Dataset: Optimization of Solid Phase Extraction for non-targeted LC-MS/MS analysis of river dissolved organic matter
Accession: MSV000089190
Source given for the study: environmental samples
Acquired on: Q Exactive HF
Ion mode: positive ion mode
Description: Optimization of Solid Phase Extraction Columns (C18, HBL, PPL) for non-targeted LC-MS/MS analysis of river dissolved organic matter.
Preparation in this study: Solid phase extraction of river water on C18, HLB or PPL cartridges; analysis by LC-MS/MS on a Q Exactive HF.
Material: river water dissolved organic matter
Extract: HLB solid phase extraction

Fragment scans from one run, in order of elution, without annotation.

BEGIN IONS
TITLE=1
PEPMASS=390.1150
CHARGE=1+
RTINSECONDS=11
91.0576 5
267.0024 8
267.0347 7
269.0146 6
283.0306 100
283.0655 5
285.0116 5
285.0458 61
301.0400 10
END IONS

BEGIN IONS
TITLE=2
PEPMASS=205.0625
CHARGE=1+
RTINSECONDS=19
55.0186 57
105.0101 1
111.0209 8
121.0411 1
133.0413 3
149.0355 5
159.0573 5
187.0518 49
205.0625 100
END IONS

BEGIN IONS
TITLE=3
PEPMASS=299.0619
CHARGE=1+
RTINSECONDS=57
91.0578 8
181.0250 5
224.9342 7
267.0000 7
281.0512 7
283.0303 21
290.8791 7
299.0612 100
END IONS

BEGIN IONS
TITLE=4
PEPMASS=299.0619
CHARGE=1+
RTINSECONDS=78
60.0216 4
86.0687 4
156.9040 4
219.8679 13
281.0504 7
283.0300 17
287.1248 5
299.0620 100
END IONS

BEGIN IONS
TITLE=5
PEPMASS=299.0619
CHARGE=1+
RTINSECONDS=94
50.0806 4
113.0040 5
151.8373 5
219.8479 10
219.8725 14
283.0312 15
285.0269 7
299.0619 100
END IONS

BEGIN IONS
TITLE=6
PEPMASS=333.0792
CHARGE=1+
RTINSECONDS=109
187.0566 5
224.8029 4
275.0722 11
333.0778 100
END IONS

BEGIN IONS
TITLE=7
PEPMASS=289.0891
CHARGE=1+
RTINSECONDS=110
61.0512 2
67.0367 2
69.0341 3
99.0920 3
197.0962 2
231.0832 25
232.7463 3
289.0879 100
END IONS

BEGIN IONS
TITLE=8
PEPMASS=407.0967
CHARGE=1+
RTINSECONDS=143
74.0970 9
289.8380 9
291.1405 11
303.3333 13
349.1479 100
407.0981 21
END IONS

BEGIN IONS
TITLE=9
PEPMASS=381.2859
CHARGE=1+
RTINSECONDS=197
57.0705 7
74.0970 100
86.0604 4
121.0650 3
151.0759 4
152.1069 5
157.1014 3
159.0801 4
175.0753 4
178.1229 5
179.1181 32
187.1119 4
205.1336 59
223.1443 15
227.1057 3
229.0862 5
243.1017 3
285.0849 3
290.1854 4
299.1260 3
317.1005 4
317.1397 4
END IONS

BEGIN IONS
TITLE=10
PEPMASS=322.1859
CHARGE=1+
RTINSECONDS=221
57.0706 12
74.0970 100
82.0426 2
124.0744 2
177.0478 3
187.1133 3
218.0637 13
248.0989 3
276.0879 3
276.1258 3
299.0595 7
303.3329 4
304.1197 4
304.1555 3
END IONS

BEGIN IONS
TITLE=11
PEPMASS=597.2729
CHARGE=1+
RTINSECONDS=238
74.0967 5
279.9088 4
336.3676 4
481.2585 22
539.2664 45
597.2719 100
END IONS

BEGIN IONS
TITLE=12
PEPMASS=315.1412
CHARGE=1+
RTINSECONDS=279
109.0654 5
109.1019 5
126.0912 5
133.1016 5
147.0806 5
159.1157 5
171.1169 5
173.0959 5
181.1011 6
195.1160 5
209.1316 5
213.0897 5
213.1277 6
225.1289 5
227.1069 5
241.1237 8
251.1078 6
255.1406 6
269.1194 10
269.1532 13
297.1139 12
315.1413 100
END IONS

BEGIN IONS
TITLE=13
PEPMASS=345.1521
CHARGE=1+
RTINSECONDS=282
119.0856 5
199.1121 2
201.0913 3
211.1113 3
215.1249 3
225.1266 3
227.1060 3
239.1421 3
253.1232 2
257.1166 2
271.1315 3
273.1301 100
273.1665 57
281.1161 2
281.1516 3
285.1122 2
287.1446 5
299.1274 4
299.1630 3
327.0855 2
327.1615 2
345.1503 96
END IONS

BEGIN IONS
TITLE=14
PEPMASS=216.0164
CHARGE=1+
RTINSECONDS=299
54.0026 1
165.0117 18
166.0195 38
216.0163 100
END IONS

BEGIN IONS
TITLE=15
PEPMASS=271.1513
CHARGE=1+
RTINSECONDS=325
55.0187 6
105.0697 7
109.1016 6
131.0858 6
143.0864 7
145.1008 9
155.0858 7
157.1013 6
169.1012 11
183.1164 7
185.0952 6
197.0958 7
197.1323 15
201.0923 6
211.1113 9
211.1503 7
221.0742 7
225.1275 14
225.1639 7
229.0837 7
253.1239 13
271.1533 100
END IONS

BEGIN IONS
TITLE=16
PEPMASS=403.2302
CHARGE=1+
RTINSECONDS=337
107.0859 2
273.1660 4
331.1705 19
331.2081 100
403.2345 74
END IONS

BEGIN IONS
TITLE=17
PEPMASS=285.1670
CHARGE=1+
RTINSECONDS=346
81.0704 3
91.0537 3
107.0859 4
133.1017 3
156.1192 3
157.1013 3
169.1012 5
183.1166 3
197.0968 3
197.1341 5
199.1122 4
211.1479 4
225.0908 5
239.1071 5
239.1440 11
239.1779 3
257.1518 3
267.1400 7
268.9808 4
270.0518 6
270.9765 4
285.1680 100
END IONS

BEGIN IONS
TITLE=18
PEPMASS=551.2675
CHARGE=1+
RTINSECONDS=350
74.0969 9
217.1039 5
229.1413 15
231.0840 24
273.1673 39
275.1099 100
299.1824 8
301.1258 16
303.3408 4
317.1918 4
319.1349 7
348.8506 3
443.4490 4
END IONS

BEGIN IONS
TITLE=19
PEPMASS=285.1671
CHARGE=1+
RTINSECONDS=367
81.0703 5
95.0855 5
107.0856 8
119.0851 6
133.1012 4
143.0855 6
147.1179 6
159.0790 5
169.1001 7
183.1167 6
187.1113 5
197.0959 6
197.1325 8
225.1634 5
239.1071 7
239.1432 11
239.1799 5
267.1414 8
267.1733 5
268.9764 5
270.9780 6
285.1678 100
END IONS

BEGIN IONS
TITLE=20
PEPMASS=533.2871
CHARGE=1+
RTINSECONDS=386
57.0706 3
74.0970 42
93.0701 3
150.1991 3
180.0936 3
199.0866 10
282.1204 3
294.1427 2
460.1976 43
461.1819 100
461.2480 2
END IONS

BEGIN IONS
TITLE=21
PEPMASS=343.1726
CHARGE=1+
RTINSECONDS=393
67.0548 4
73.9916 4
81.0702 5
107.0863 5
109.1016 6
133.1005 6
150.1642 4
182.9252 4
237.1272 5
251.1435 6
279.1392 6
297.1490 5
325.1442 8
343.1722 100
END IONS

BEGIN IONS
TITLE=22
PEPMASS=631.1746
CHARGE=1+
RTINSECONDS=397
485.1146 9
486.1552 12
499.1357 25
587.1841 100
END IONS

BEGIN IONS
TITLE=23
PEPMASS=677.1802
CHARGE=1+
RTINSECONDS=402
219.1475 7
219.1718 7
445.1210 15
459.1379 8
472.1461 8
473.1541 6
504.1360 11
517.1452 17
540.1374 6
541.1447 10
543.1227 26
544.1317 11
545.1759 6
554.1533 13
556.1658 100
574.1756 20
586.1405 54
599.1486 27
617.1624 15
627.1447 11
659.1696 44
677.1788 24
END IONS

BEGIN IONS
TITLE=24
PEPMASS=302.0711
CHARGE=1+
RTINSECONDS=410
60.0451 3
204.9956 3
223.0050 62
236.9843 3
238.0286 4
241.0160 34
246.0210 100
252.0071 9
256.0387 15
261.0445 49
264.0314 5
270.0190 2
279.0549 41
287.0477 3
302.0714 6
END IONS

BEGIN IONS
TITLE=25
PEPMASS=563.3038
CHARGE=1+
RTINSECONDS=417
74.0968 5
138.9604 3
331.1709 4
389.2100 3
447.2928 14
505.2984 37
526.3781 3
563.3008 100
END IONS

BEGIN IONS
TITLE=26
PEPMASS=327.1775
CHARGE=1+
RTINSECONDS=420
95.0855 9
145.1022 6
147.0802 7
225.0905 12
266.7433 6
267.1011 8
269.2787 7
281.1165 8
303.3095 7
303.3454 9
327.1778 100
END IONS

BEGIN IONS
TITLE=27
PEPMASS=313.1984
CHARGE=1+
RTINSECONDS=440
145.1026 6
161.0968 5
185.0956 7
222.8884 8
223.1107 6
253.1223 6
267.1729 11
295.1704 12
313.2001 100
END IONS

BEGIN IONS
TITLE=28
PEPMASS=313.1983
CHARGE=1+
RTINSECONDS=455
69.0276 7
77.0530 5
107.0862 5
133.1006 6
267.1372 6
267.1753 9
295.1689 10
313.1992 100
END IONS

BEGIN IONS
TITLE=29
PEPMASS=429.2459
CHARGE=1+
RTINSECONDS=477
133.1219 6
219.9293 15
241.9046 5
371.2380 19
380.8786 6
411.2355 7
425.0707 6
429.2450 100
END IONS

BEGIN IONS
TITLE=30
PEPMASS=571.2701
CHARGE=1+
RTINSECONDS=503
58.9043 4
89.0598 5
221.8682 5
251.1223 36
303.3398 8
321.0876 7
321.1282 100
357.9470 5
END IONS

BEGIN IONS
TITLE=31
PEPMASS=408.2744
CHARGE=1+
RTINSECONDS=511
57.0704 10
74.0971 100
81.8666 4
173.0600 31
219.0229 20
303.3273 5
366.7906 4
399.1432 4
END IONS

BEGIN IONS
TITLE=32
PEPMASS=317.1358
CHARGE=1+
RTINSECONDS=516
69.0704 10
69.8777 4
71.0856 5
81.0702 6
81.8780 5
95.0855 7
106.0553 4
109.1012 7
123.1174 5
145.1008 5
149.0957 9
197.1303 5
220.0551 4
271.1705 5
271.2056 5
303.3125 7
309.0576 4
317.1355 100
END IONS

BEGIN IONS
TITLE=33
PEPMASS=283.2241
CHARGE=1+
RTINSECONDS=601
81.0703 6
95.0855 7
109.1008 6
268.9767 11
283.2257 100
END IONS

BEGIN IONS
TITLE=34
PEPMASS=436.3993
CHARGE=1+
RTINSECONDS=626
52.9073 2
57.0705 13
59.0493 2
66.0579 2
71.0858 4
74.0970 100
87.0445 2
95.0638 2
217.2661 18
233.1965 2
300.9193 3
303.3398 4
314.3023 2
END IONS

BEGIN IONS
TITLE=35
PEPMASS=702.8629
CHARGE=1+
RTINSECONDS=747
62.9244 5
90.9771 61
158.9641 52
203.0878 4
226.9514 100
289.0297 4
394.9931 4
426.4299 5
475.8232 5
584.8954 5
END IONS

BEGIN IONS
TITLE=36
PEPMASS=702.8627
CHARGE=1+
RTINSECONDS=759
85.9521 4
90.9771 63
158.9639 55
226.9513 100
303.3336 11
312.7236 3
443.6569 4
END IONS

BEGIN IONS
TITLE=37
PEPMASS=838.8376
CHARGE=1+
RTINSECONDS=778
90.9770 41
158.9640 40
226.9270 6
226.9514 100
362.9255 14
430.9202 5
433.3718 4
END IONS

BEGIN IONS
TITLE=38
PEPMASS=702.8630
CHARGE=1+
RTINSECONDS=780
90.9771 74
158.9640 62
226.9515 100
247.1725 3
294.9372 3
362.9262 4
END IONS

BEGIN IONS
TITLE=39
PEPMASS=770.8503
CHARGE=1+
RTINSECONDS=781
90.9771 71
91.8868 4
126.9526 3
151.1477 4
158.9641 70
226.9272 6
226.9514 100
276.9913 4
303.3338 9
362.9240 8
495.1457 3
611.4098 4
END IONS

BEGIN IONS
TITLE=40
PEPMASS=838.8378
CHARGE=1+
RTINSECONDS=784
90.9772 46
154.8919 3
158.9640 57
198.1103 3
226.9272 5
226.9515 100
288.8287 4
294.9366 4
362.9282 16
402.7513 3
430.9117 5
615.2263 4
END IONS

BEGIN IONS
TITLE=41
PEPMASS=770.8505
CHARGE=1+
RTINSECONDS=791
58.0736 3
90.9771 60
158.9641 57
226.9514 100
335.0211 3
362.9263 9
674.8196 3
END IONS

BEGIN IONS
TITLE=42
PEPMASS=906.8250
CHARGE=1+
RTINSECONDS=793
90.9772 44
136.8409 5
158.9639 48
226.9273 6
226.9514 100
282.0425 5
303.3181 13
303.3513 5
362.9253 19
365.1006 4
430.9157 12
461.1923 5
END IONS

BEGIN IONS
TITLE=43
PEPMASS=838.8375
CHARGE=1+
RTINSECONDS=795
90.9771 52
158.9639 51
226.9514 100
234.0173 4
294.9387 5
362.9248 18
END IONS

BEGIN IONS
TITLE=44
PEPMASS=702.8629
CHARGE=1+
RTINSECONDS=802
90.9771 84
103.9349 2
104.9664 2
153.1395 3
158.9640 61
186.9260 2
226.9515 100
294.9386 4
303.3134 3
362.9267 7
END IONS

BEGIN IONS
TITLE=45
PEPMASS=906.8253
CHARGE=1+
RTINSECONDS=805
70.0501 4
90.9771 37
158.9642 49
172.8637 5
219.8660 4
226.9512 100
362.9255 20
430.9115 8
672.1202 5
END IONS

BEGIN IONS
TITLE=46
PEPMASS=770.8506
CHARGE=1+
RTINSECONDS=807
90.9771 61
158.9640 59
226.9513 100
294.9381 6
303.3394 5
362.9265 13
380.1719 3
647.9487 3
717.1820 3
END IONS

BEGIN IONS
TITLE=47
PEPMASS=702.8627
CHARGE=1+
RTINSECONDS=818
53.0221 3
60.9249 2
90.9771 69
158.9640 62
223.9418 3
226.9514 100
226.9769 5
297.8617 3
362.9252 4
459.2526 2
END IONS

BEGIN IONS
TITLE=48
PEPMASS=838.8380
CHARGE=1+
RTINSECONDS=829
90.9773 46
133.9108 4
158.9641 47
172.8174 4
223.9408 7
226.9516 100
294.9384 5
362.9273 18
414.6686 4
430.9106 5
END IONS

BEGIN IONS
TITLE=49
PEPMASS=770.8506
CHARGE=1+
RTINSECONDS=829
90.9770 67
124.9212 3
158.9640 63
226.9514 100
294.9365 5
362.9256 11
746.0440 4
END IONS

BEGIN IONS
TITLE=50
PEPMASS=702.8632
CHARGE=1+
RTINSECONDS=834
90.9772 71
158.9642 57
226.9515 100
303.3281 6
362.9250 5
467.8248 2
END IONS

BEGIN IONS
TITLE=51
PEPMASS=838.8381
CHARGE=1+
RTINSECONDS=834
66.9048 4
90.9771 59
158.9643 60
223.9272 6
226.9515 100
362.9254 17
395.8407 4
430.9127 6
682.8228 5
END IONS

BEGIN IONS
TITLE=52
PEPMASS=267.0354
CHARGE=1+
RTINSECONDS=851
52.0599 4
73.0474 96
91.0578 100
92.0081 3
94.9128 4
211.0270 4
223.8905 5
225.0424 6
227.0220 11
229.0010 34
230.0072 5
247.0119 7
249.0521 7
252.9824 29
265.0197 20
267.0338 15
END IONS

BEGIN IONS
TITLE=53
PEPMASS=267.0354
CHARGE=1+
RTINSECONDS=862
55.0184 4
73.0474 97
91.0579 100
114.0741 4
141.9605 3
159.0214 4
211.0271 8
213.0313 6
223.2795 6
225.0448 6
227.0220 13
229.0014 35
247.0114 6
249.0528 8
251.0053 5
252.9843 27
253.8537 3
265.0203 21
267.0354 20
END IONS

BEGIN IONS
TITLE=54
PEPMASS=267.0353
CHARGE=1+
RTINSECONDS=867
61.0116 4
73.0474 94
91.0578 100
106.0408 4
159.0210 4
211.0282 7
225.0430 6
227.0231 8
229.0016 39
247.0123 8
248.9900 4
249.0521 12
251.0035 5
252.9831 26
265.0212 21
267.0348 17
END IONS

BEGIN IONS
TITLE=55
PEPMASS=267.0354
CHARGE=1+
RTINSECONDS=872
55.0189 4
71.0499 3
73.0474 98
91.0578 100
159.0202 3
192.9847 4
203.8804 5
211.0276 8
222.7790 4
225.0425 6
227.0223 14
229.0019 40
247.0132 7
248.9911 4
249.0522 12
251.0033 9
252.9828 34
265.0195 22
267.0338 20
END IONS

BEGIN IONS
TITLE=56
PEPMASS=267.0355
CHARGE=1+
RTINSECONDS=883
73.0474 100
91.0578 96
211.0283 5
213.0291 4
224.2433 8
227.0219 12
229.0018 38
237.2370 4
247.0108 6
249.0518 17
251.0034 9
252.9833 29
258.2300 4
265.0192 20
267.0345 16
END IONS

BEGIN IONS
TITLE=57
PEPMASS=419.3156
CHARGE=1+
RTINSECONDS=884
57.0706 56
71.0862 100
85.1017 50
137.0632 6
149.0233 91
183.1413 6
218.8062 31
303.3373 10
END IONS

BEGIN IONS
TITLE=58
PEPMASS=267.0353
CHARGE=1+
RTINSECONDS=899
73.0474 91
91.0578 100
93.0373 2
121.9813 2
161.8301 2
211.0272 5
223.0270 3
225.0423 5
227.0216 12
229.0015 36
236.9557 3
247.0117 6
248.9867 3
251.0039 7
252.9830 24
265.0190 18
267.0336 17
END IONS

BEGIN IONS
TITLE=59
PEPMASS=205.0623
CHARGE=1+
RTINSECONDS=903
55.0186 68
105.0101 2
111.0208 9
121.0412 2
133.0413 3
149.0350 5
159.0573 7
167.0555 5
187.0519 57
205.0625 100
END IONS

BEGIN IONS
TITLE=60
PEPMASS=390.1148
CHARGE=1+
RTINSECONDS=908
69.0191 4
218.8131 17
266.9974 6
269.0135 6
283.0302 100
284.1340 4
285.0113 6
285.0455 55
301.0410 9
END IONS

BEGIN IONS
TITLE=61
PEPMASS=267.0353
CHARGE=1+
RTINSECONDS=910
59.0317 2
61.0109 3
73.0474 96
75.0264 2
91.0578 100
96.0818 2
203.8004 2
211.0271 8
225.0416 5
227.0227 11
229.0016 36
240.9468 3
242.8865 2
247.0114 5
248.9887 4
249.0504 3
251.0047 6
252.9830 28
265.0192 19
267.0338 17
END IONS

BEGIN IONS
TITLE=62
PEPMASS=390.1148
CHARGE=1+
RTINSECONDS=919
73.0474 4
218.8007 15
267.0363 5
269.0130 5
283.0301 100
285.0111 7
285.0457 70
295.1894 4
301.0388 8
303.3289 5
END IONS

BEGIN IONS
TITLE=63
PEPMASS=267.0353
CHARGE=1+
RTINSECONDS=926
73.0474 100
75.0265 4
91.0578 96
192.9816 2
210.9904 3
211.0272 5
220.9648 4
220.9881 3
225.0428 7
227.0220 9
229.0016 38
240.9477 3
247.0121 6
248.9885 4
251.0042 7
252.9830 22
265.0193 19
267.0349 19
END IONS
